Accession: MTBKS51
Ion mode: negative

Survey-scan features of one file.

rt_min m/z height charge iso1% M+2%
2.93 463.036 4.5e1 - - -
2.95 102.946 1.9e1 - - -
2.97 121.030 7.1e0 - - -
2.97 1460.543 4.1e0 - - -
2.98 358.021 3.3e1 - - -
2.99 478.088 1.7e1 - - -
2.99 158.976 1.7e1 - - -
2.99 112.983 6.1e0 - - -
2.99 160.895 3.0e0 - - -
2.99 203.971 1.0e1 - - -
2.99 565.038 1.0e1 - - -
3.00 253.922 7.1e0 - - -
3.01 1154.408 1.5e1 - - -
3.01 117.927 8.1e0 - - -
3.02 977.286 6.1e0 - - -
3.02 100.928 4.1e0 - - -
3.03 293.124 8.2e0 - - -
3.03 229.007 5.1e0 - - -
3.06 103.920 1.4e1 - - -
3.06 178.973 1.2e1 - - -
3.07 156.894 5.1e0 - - -
3.07 190.868 3.0e0 - - -
3.08 262.859 7.1e0 - - -
3.09 146.937 1.0e1 - - -
3.09 142.891 2.0e0 - - -
3.10 183.010 1.6e1 - - -
3.11 134.990 1.1e1 - - -
3.11 210.951 3.0e0 - - -
3.11 341.092 3.0e0 - - -
3.12 1297.459 8.1e0 - - -
3.12 181.906 2.0e0 - - -
3.13 421.039 2.4e1 - - -
3.13 150.901 3.0e0 - - -
3.14 102.946 2.0e1 - - -
3.14 117.925 6.1e0 - - -
3.15 360.020 4.6e0 - - -
3.16 412.021 2.8e1 - - -
3.17 377.048 3.5e1 - - -
3.20 406.028 5.1e0 - - -
3.20 152.894 5.1e0 - - -
3.21 1473.514 2.0e1 - - -
3.21 223.055 1.4e1 - - -
3.21 102.951 1.3e1 - - -
3.22 484.135 1.5e1 - - -
3.23 373.096 8.1e0 - - -
3.26 514.162 2.8e1 - - -
3.26 149.063 5.1e0 - - -
3.27 209.047 2.1e1 - - -
3.27 162.983 9.1e0 - - -
3.28 103.917 7.4e0 - - -
3.29 611.115 1.0e1 - - -
3.30 714.221 1.2e1 - - -
3.30 861.256 6.1e0 - - -
3.31 553.178 1.5e1 - - -
3.32 785.158 8.1e0 - - -
3.32 150.920 4.1e0 - - -
3.32 178.973 1.1e1 - - -
3.32 112.983 8.1e0 - - -
3.33 829.300 4.1e0 - - -
3.34 134.868 6.1e0 - - -
3.36 713.221 2.4e1 - - -
3.37 784.135 2.5e1 - - -
3.37 563.023 3.9e1 - - -
3.37 229.018 7.1e0 - - -
3.38 116.926 3.1e1 - - -
3.38 1010.171 2.8e1 - - -
3.40 975.068 4.3e1 - - -
3.40 991.064 3.1e1 - - -
3.40 997.062 3.0e1 - - -
3.40 179.882 2.0e1 - - -
3.40 610.098 1.0e1 - - -
3.41 461.031 3.6e1 - - -
3.41 247.835 2.8e1 - - -
3.41 868.061 2.8e1 - - -
3.41 195.036 2.1e1 - - -
3.41 644.992 1.8e1 - - -
3.42 446.032 4.6e1 - - -
3.42 465.054 4.2e1 - - -
3.42 345.907 3.8e1 - - -
3.42 703.065 3.8e1 - - -
3.42 899.093 3.5e1 - - -
3.42 420.005 1.3e1 - - -
3.42 128.928 6.4e0 - - -
3.43 597.930 4.2e1 - - -
3.43 935.046 3.6e1 - - -
3.44 499.968 3.3e1 - - -
3.45 183.013 1.6e1 - - -
3.48 134.989 1.0e1 - - -
3.48 145.930 6.8e0 - - -
3.49 103.920 1.0e1 - - -
3.50 475.146 1.6e1 - - -
3.51 784.132 3.2e1 1 34 -
3.51 161.046 6.1e0 - - -
3.52 193.044 2.5e1 - - -
3.52 1216.389 1.6e1 - - -
3.53 430.142 1.3e1 - - -
3.53 517.017 6.1e0 - - -
3.54 390.073 3.6e1 - - -
3.54 478.081 1.3e1 - - -
3.54 771.194 1.2e1 - - -
